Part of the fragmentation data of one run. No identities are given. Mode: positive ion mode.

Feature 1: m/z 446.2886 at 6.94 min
{"mz": [188.105, 206.922, 221.135, 243.149, 351.713, 380.087, 380.254, 380.743, 392.933, 405.263, 421.188, 421.327, 435.291, 435.806, 443.333, 444.333, 444.381, 446.282], "intensity": [3, 3, 3, 3, 3, 4, 3, 3, 3, 3, 3, 4, 9, 3, 13, 4, 3, 100]}

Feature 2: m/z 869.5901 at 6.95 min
{"mz": [110.103, 131.082, 187.090, 313.277, 430.373, 489.137, 517.199, 648.381, 662.522, 684.000, 716.367, 736.586, 737.490, 782.532, 820.515, 821.456, 846.487, 869.578], "intensity": [12, 17, 12, 17, 12, 12, 12, 12, 14, 12, 12, 12, 45, 17, 16, 12, 13, 100]}

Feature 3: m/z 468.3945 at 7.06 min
{"mz": [84.893, 133.083, 177.114, 221.136, 227.233, 239.150, 269.196, 276.882, 283.180, 365.158, 385.186, 406.202, 435.328, 447.863, 451.361, 452.363, 453.364, 468.392], "intensity": [19, 16, 32, 16, 17, 16, 17, 17, 35, 16, 34, 18, 17, 18, 100, 58, 17, 55]}

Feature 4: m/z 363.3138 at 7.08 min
{"mz": [105.028, 107.071, 133.084, 138.890, 157.854, 177.114, 195.123, 196.121, 197.123, 213.230, 220.113, 257.245, 281.246, 297.031, 297.232, 329.212, 361.367, 363.312], "intensity": [26, 27, 49, 35, 23, 29, 44, 24, 30, 46, 32, 62, 88, 27, 47, 27, 36, 100]}

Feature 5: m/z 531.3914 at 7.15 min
{"mz": [173.074, 189.086, 210.124, 227.122, 233.077, 244.143, 345.763, 355.198, 376.457, 379.161, 381.152, 391.310, 423.729, 447.143, 514.415, 527.330, 529.347, 531.387], "intensity": [5, 5, 6, 5, 5, 5, 5, 5, 5, 5, 5, 6, 5, 6, 5, 5, 9, 100]}

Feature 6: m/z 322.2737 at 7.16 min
{"mz": [81.930, 87.033, 95.084, 152.988, 161.038, 191.111, 231.998, 245.919, 259.844, 261.184, 269.128, 292.772, 315.221, 316.817, 320.210], "intensity": [98, 100, 73, 27, 75, 62, 87, 50, 54, 65, 83, 54, 63, 52, 54]}

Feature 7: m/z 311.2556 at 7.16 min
{"mz": [135.045, 147.118, 149.094, 176.019, 178.212, 181.983, 197.204, 245.074, 253.169, 273.254, 274.110, 290.885, 291.276, 294.027, 299.324, 309.117, 309.236, 311.252], "intensity": [18, 22, 17, 11, 15, 17, 13, 15, 13, 17, 16, 21, 16, 14, 13, 16, 19, 100]}

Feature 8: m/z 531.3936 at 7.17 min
{"mz": [175.114, 253.002, 279.229, 290.356, 312.295, 321.240, 335.887, 351.434, 365.901, 380.197, 395.277, 412.456, 451.337, 457.029, 513.383, 529.091, 529.677, 531.387], "intensity": [6, 5, 6, 7, 5, 4, 9, 5, 4, 5, 6, 6, 4, 5, 4, 9, 4, 100]}

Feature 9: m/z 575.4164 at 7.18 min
{"mz": [188.083, 200.111, 239.214, 289.926, 338.123, 351.263, 363.271, 386.174, 447.295, 497.826, 503.268, 510.343, 538.601, 553.803, 553.999, 557.293, 559.376, 575.410], "intensity": [10, 10, 10, 9, 14, 12, 10, 13, 10, 11, 9, 11, 14, 15, 20, 9, 9, 100]}

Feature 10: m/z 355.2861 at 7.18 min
{"mz": [164.109, 182.798, 197.076, 215.125, 243.205, 243.786, 250.179, 288.923, 289.140, 311.276, 313.295, 314.300, 331.302, 331.335, 332.655, 332.790, 337.176, 355.282], "intensity": [3, 3, 4, 4, 3, 3, 5, 4, 5, 5, 5, 3, 13, 3, 3, 3, 3, 100]}

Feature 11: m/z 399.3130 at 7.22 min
{"mz": [157.013, 175.151, 229.775, 231.165, 231.286, 248.206, 250.123, 295.195, 299.200, 311.288, 312.302, 313.298, 319.665, 361.267, 369.274, 381.237, 390.232, 395.325], "intensity": [50, 50, 56, 60, 52, 56, 49, 51, 50, 100, 73, 49, 54, 73, 50, 50, 51, 52]}

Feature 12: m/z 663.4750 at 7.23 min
{"mz": [100.850, 119.046, 139.113, 153.092, 185.071, 227.062, 269.193, 272.906, 428.231, 454.331, 456.357, 525.170, 623.473, 630.605, 638.638, 641.054, 653.404, 661.454], "intensity": [92, 64, 75, 61, 87, 61, 64, 91, 66, 61, 70, 62, 59, 67, 69, 94, 67, 100]}

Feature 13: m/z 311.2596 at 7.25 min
{"mz": [97.059, 123.071, 160.085, 192.062, 228.823, 236.030, 238.107, 269.882, 271.159, 309.138], "intensity": [68, 60, 60, 100, 38, 92, 83, 51, 70, 79]}

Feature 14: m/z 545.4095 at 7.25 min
{"mz": [125.097, 135.079, 145.099, 149.097, 155.071, 217.050, 245.065, 301.148, 354.313, 377.214, 378.224, 430.190, 474.351, 497.317, 526.352, 533.251, 543.142, 545.404], "intensity": [34, 45, 40, 40, 32, 42, 42, 45, 38, 43, 42, 32, 33, 34, 45, 42, 32, 100]}

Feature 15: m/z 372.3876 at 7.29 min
{"mz": [87.903, 176.986, 216.953, 239.223, 275.225, 281.141, 311.297, 329.168, 336.346, 337.347, 350.211, 354.369, 355.367, 369.373, 370.267, 370.303, 370.386, 372.384], "intensity": [32, 27, 19, 23, 31, 23, 18, 18, 22, 24, 37, 53, 26, 21, 31, 27, 97, 100]}

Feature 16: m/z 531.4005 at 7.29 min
{"mz": [209.115, 219.116, 245.139, 255.188, 297.206, 355.708, 381.859, 385.180, 439.174, 449.170, 471.334, 478.403, 483.296, 495.342, 511.353, 512.350, 529.342, 529.381], "intensity": [44, 56, 43, 43, 57, 53, 65, 48, 47, 47, 45, 61, 49, 60, 69, 57, 100, 45]}

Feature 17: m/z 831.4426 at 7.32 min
{"mz": [142.933, 235.941, 245.130, 283.167, 427.209, 428.205, 446.701, 483.195, 502.326, 521.241, 653.409, 663.445, 743.528, 762.508, 771.432, 794.421, 811.368, 828.574], "intensity": [24, 27, 24, 23, 100, 20, 19, 23, 19, 19, 26, 23, 21, 23, 25, 19, 23, 21]}

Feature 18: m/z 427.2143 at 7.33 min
{"mz": [151.096, 181.061, 255.137, 282.749, 288.920, 289.164, 299.138, 311.292, 325.104, 369.840, 376.152, 408.351, 409.800, 411.310, 416.260, 424.270, 425.233, 427.209], "intensity": [4, 3, 3, 4, 3, 3, 4, 7, 4, 3, 3, 3, 3, 4, 3, 3, 5, 100]}

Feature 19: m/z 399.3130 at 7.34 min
{"mz": [146.845, 187.878, 214.136, 257.878, 262.237, 283.249, 283.760, 295.880, 311.293, 312.288, 319.982, 358.243, 369.190, 379.270, 379.367, 396.727, 397.196, 397.296], "intensity": [32, 30, 30, 36, 31, 32, 32, 35, 100, 26, 28, 26, 25, 26, 33, 26, 28, 62]}

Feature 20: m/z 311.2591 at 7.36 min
{"mz": [101.058, 135.114, 137.160, 173.962, 186.957, 195.180, 197.076, 275.275, 306.975, 309.127], "intensity": [71, 78, 24, 78, 80, 84, 65, 100, 80, 84]}

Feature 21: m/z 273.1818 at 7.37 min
{"mz": [153.126, 170.793, 207.091, 212.195, 216.112, 229.218, 230.216, 254.190, 273.182], "intensity": [33, 47, 25, 31, 28, 30, 75, 40, 100]}

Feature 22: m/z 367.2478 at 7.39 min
{"mz": [104.967, 127.974, 142.082, 223.126, 253.210, 263.153, 264.835, 277.124, 307.184, 310.160, 324.314, 344.162, 346.169, 363.450, 363.828, 363.991, 365.134, 365.265], "intensity": [10, 10, 8, 7, 10, 9, 9, 13, 8, 9, 9, 6, 10, 9, 7, 6, 100, 10]}

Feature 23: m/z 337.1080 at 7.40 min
{"mz": [158.994, 167.065, 226.220, 259.094, 284.260, 301.282, 316.888, 335.226], "intensity": [100, 27, 55, 95, 75, 50, 41, 86]}

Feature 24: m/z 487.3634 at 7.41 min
{"mz": [190.103, 193.108, 207.177, 211.196, 219.172, 245.136, 249.138, 260.150, 295.181, 296.201, 347.319, 404.199, 421.182, 441.103, 443.380, 465.922, 485.127, 487.357], "intensity": [7, 6, 6, 8, 6, 6, 7, 8, 7, 6, 8, 7, 10, 7, 8, 8, 12, 100]}

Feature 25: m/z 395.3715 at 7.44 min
{"mz": [105.075, 131.089, 133.086, 133.102, 151.150, 159.122, 250.308, 284.045, 286.253, 337.094, 352.337, 353.302, 356.226, 375.253, 377.210, 377.318, 379.339, 391.180], "intensity": [64, 74, 89, 68, 66, 77, 83, 79, 74, 72, 85, 100, 68, 81, 72, 77, 85, 77]}

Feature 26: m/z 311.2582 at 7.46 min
{"mz": [111.079, 149.133, 168.044, 195.225, 198.944, 209.187, 209.876, 211.158, 215.165, 222.102, 222.155, 228.898, 230.089, 243.115, 265.068, 309.032, 309.137, 311.254], "intensity": [5, 8, 8, 4, 7, 7, 7, 4, 8, 6, 6, 8, 6, 7, 5, 5, 6, 100]}

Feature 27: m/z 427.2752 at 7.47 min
{"mz": [97.868, 127.017, 133.084, 151.096, 152.096, 278.178, 285.183, 310.307, 311.297, 315.202, 329.208, 332.887, 347.312, 362.936, 370.207, 411.318, 425.280, 425.389], "intensity": [18, 19, 37, 51, 29, 22, 19, 23, 30, 19, 17, 18, 100, 19, 17, 18, 43, 20]}

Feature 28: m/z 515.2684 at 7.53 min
{"mz": [91.096, 142.937, 203.126, 219.098, 261.108, 264.126, 307.837, 392.275, 393.184, 411.950, 435.359, 448.145, 482.315, 482.803, 483.316, 505.762, 507.433, 513.321], "intensity": [34, 56, 34, 25, 24, 25, 31, 28, 41, 25, 25, 36, 100, 45, 52, 25, 29, 32]}

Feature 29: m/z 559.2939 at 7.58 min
{"mz": [133.088, 142.937, 169.162, 177.044, 239.078, 243.117, 281.298, 335.175, 339.708, 347.255, 391.279, 395.304, 411.313, 439.330, 479.382, 485.761, 544.366, 557.372], "intensity": [41, 100, 41, 41, 41, 41, 42, 48, 46, 69, 51, 41, 46, 67, 80, 43, 43, 78]}

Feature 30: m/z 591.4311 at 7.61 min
{"mz": [91.063, 111.122, 123.083, 135.116, 163.126, 178.060, 252.188, 324.698, 391.290, 411.358, 412.364, 413.368, 419.282, 429.368, 435.307, 557.169, 589.419, 591.424], "intensity": [5, 5, 4, 4, 5, 5, 5, 4, 5, 100, 40, 12, 4, 10, 5, 5, 8, 6]}

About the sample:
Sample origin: Homo sapiens
Acquired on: maXis
Sample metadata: extract: ethanol-water (1:1); material: skin swab; method: electrospray ionization (positive), C18 reverse phase, maXis Impact; clinical group: healthy
Study: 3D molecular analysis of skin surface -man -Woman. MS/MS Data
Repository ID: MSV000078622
